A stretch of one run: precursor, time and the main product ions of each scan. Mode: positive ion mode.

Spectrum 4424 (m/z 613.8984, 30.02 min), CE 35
567.921=21 577.478=100

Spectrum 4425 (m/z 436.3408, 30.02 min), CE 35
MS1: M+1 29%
148.831=2 377.975=4 379.143=3 390.758=11 391.982=100 419.363=4

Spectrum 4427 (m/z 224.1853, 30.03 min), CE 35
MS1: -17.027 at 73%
178.085=9 181.954=6 182.935=64 200.854=2 207.138=100 208.070=13

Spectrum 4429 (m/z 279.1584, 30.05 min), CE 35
149.001=29 167.029=4 204.828=100 237.941=3 261.225=8

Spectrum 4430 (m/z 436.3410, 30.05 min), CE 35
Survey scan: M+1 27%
279.944=3 315.302=2 356.108=2 379.935=3 391.397=28 392.106=100
401.057=4 418.799=5 420.088=2

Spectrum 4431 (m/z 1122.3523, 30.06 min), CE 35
667.350=8 767.105=15 778.040=6 790.070=13 877.964=16 879.002=9
879.992=15 890.399=39 970.184=12 989.609=20 990.236=100 991.434=20

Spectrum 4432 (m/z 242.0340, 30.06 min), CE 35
80.951=13 85.022=7 92.981=4 95.049=13 96.914=2 97.962=3
98.879=3 108.120=3 109.116=12 120.980=4 124.082=7 128.119=4
128.999=2 135.075=16 141.013=7 144.043=4 145.996=4 149.023=6
150.189=5 154.839=3 157.203=5 177.107=6 182.903=5 186.108=5
188.069=4 195.043=6 196.143=9 197.123=15 201.011=100 205.187=27
211.172=6 213.039=7 214.212=4 223.174=69 224.090=62 224.882=11

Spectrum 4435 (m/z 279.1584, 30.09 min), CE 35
148.959=30 166.957=6 204.235=10 204.847=100 221.157=2 235.053=2
237.818=3 261.297=9

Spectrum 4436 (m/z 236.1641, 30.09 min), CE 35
151.024=8 165.997=100 221.111=4

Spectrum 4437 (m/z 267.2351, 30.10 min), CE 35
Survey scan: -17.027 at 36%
80.881=6 83.107=6 94.880=16 100.088=3 109.000=20 110.886=4
113.096=3 118.992=3 123.112=3 137.057=6 147.156=4 149.128=9
151.114=9 152.150=3 162.830=4 168.011=3 175.131=3 179.094=3
185.072=9 186.993=4 193.064=7 205.223=3 209.107=18 211.101=26
212.166=4 221.229=8 222.218=6 224.212=3 231.122=6 234.917=95
239.223=6 241.955=3 249.118=100 250.008=28 251.055=19 252.038=23

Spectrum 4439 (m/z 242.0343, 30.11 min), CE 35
72.999=3 81.060=19 82.885=3 94.941=12 99.901=5 102.059=3
105.002=3 108.967=11 121.007=14 123.002=5 127.133=4 128.999=7
131.027=5 135.083=17 135.951=4 149.137=9 150.098=3 157.184=8
157.927=3 163.071=6 171.030=4 177.115=6 180.992=7 185.230=3
185.888=3 196.069=10 197.146=8 198.860=5 200.075=7 200.839=100
205.128=18 206.152=14 213.834=3 223.194=55 224.190=95 225.215=6

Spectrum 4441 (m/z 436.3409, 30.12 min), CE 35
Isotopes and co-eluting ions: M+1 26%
148.988=4 279.161=2 390.950=100

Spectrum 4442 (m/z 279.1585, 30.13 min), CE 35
149.005=32 167.125=5 204.976=100 221.193=2 237.156=4 243.230=3
261.123=10

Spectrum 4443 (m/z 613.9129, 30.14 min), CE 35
305.122=96 356.847=34 419.032=100 421.095=51 569.591=49 570.512=54
595.539=31

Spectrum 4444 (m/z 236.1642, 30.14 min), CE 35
150.960=9 166.009=100 221.106=3

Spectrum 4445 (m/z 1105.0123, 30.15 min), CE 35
1013.037=100

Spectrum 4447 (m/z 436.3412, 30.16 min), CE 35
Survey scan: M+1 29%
148.942=2 279.025=3 390.964=100 420.708=2

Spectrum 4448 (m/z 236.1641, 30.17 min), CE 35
151.008=9 166.061=100 221.130=3

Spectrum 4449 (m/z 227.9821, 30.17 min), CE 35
135.083=2 170.053=2 186.940=100 191.102=2 192.207=2

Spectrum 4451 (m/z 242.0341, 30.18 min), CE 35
81.033=2 93.068=2 97.002=5 99.030=2 107.000=4 108.041=2
109.121=7 110.089=2 113.989=2 115.992=4 121.027=6 127.012=8
135.110=11 143.055=7 146.905=6 149.108=4 152.969=5 165.170=6
171.139=3 182.234=6 183.174=3 188.166=2 196.248=7 200.934=100
205.168=20 206.229=9 212.147=4 216.086=5 218.829=3 223.196=28
224.187=33

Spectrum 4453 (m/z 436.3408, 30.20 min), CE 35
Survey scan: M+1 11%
260.894=2 279.292=3 390.978=100

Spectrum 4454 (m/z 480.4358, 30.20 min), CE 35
420.254=36 421.358=24 438.981=97 461.302=17 462.051=31 462.861=100
464.805=36

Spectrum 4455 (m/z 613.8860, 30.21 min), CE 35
295.981=96 358.193=46 484.079=55 525.985=34 558.857=45 565.894=46
575.952=100 592.011=44 596.176=23 597.230=30

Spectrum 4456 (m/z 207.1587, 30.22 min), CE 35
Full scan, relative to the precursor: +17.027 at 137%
88.981=20 119.017=2 132.943=53 144.976=32 151.088=100 161.071=2
189.061=8

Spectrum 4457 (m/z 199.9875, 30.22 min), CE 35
68.879=3 70.046=2 81.052=2 83.032=2 83.977=3 97.989=2
108.008=2 111.033=5 112.048=5 122.011=3 125.942=2 158.963=100
182.053=7 183.053=17

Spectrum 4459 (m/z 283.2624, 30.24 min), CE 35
80.967=4 82.981=2 93.083=6 95.014=14 96.987=7 98.909=4
107.031=4 109.077=13 121.068=9 123.118=10 135.055=13 137.113=5
149.044=19 151.132=6 153.076=3 163.062=12 165.045=7 167.098=2
177.092=4 191.060=7 199.129=3 205.170=4 207.226=2 213.273=4
223.163=2 236.980=4 241.144=9 247.236=43 265.212=100 267.004=4

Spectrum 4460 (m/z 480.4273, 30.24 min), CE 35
334.875=66 345.100=52 348.211=38 383.085=59 389.041=21 400.189=33
406.830=100 433.957=91 434.731=38 439.124=37 452.060=76 452.955=24
461.955=40 465.946=52

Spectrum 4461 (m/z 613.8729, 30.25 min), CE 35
298.178=22 356.023=52 357.064=18 358.161=28 476.019=24 518.079=75
540.702=100 567.967=40 569.871=44 578.861=24 586.457=50

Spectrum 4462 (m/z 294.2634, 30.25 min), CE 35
230.901=3 249.011=100 253.071=3 276.031=4

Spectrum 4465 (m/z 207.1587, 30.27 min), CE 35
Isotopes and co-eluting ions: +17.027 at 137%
88.956=21 133.016=50 145.041=32 151.031=100 165.945=3 189.070=10
191.018=2

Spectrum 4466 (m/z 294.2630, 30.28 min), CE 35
173.097=3 249.029=100 252.895=4 275.984=3 276.968=3

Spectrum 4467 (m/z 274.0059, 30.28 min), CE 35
108.930=10 135.155=12 136.023=11 140.927=5 150.911=8 165.169=28
176.782=48 182.189=33 184.963=7 186.218=9 189.067=45 190.229=7
192.010=6 202.224=17 203.134=63 211.879=11 213.184=6 214.998=28
217.069=49 217.930=10 229.192=8 230.786=7 232.840=57 238.009=8
239.055=19 245.173=24 245.853=10 255.110=100 256.032=41 257.120=55
257.893=12

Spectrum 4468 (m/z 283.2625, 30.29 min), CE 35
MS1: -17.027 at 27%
92.966=4 94.956=12 96.917=3 98.981=3 107.026=8 109.042=16
111.084=3 121.027=12 122.960=9 135.030=17 137.127=4 141.089=2
149.173=17 151.179=5 155.080=3 163.110=10 165.108=5 166.992=2
169.107=3 171.112=2 177.212=3 184.966=4 191.017=3 205.025=4
213.027=6 225.112=6 227.089=6 241.067=12 241.747=4 247.234=52
265.192=100 266.325=5 266.967=9 268.046=2

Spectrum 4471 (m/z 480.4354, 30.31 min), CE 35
331.262=21 380.893=24 406.209=37 420.802=21 422.244=18 434.007=71
435.726=24 438.774=35 443.820=20 452.985=15 461.993=100 463.028=16
472.004=16

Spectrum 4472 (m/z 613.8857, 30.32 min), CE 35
357.265=45 358.328=38 508.429=100 541.499=19 575.936=43 597.143=22
600.110=45

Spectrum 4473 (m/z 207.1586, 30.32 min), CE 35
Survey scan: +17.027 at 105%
88.878=23 100.977=2 133.003=47 145.069=27 150.975=100 160.966=4
166.059=2 189.103=11

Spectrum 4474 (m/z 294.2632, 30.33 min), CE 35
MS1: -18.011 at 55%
248.979=100 253.006=3 276.013=5

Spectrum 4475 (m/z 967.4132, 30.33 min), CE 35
932.033=100

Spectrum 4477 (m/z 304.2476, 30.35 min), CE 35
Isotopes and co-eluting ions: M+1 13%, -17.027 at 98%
123.020=3 133.154=3 183.096=6 199.227=13 223.069=2 228.061=4
243.128=5 243.993=4 258.153=5 258.932=8 262.858=55 263.879=9
268.183=4 276.332=3 280.745=9 281.733=2 284.066=3 286.338=88
287.049=100

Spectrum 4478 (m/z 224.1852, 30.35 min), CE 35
178.047=6 182.076=4 182.964=62 205.995=7 207.085=100 208.140=10

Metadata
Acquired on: LTQ-FT (Thermo Fisher Scientific)
This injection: blank injection
Title: LC-MS analysis of parsley
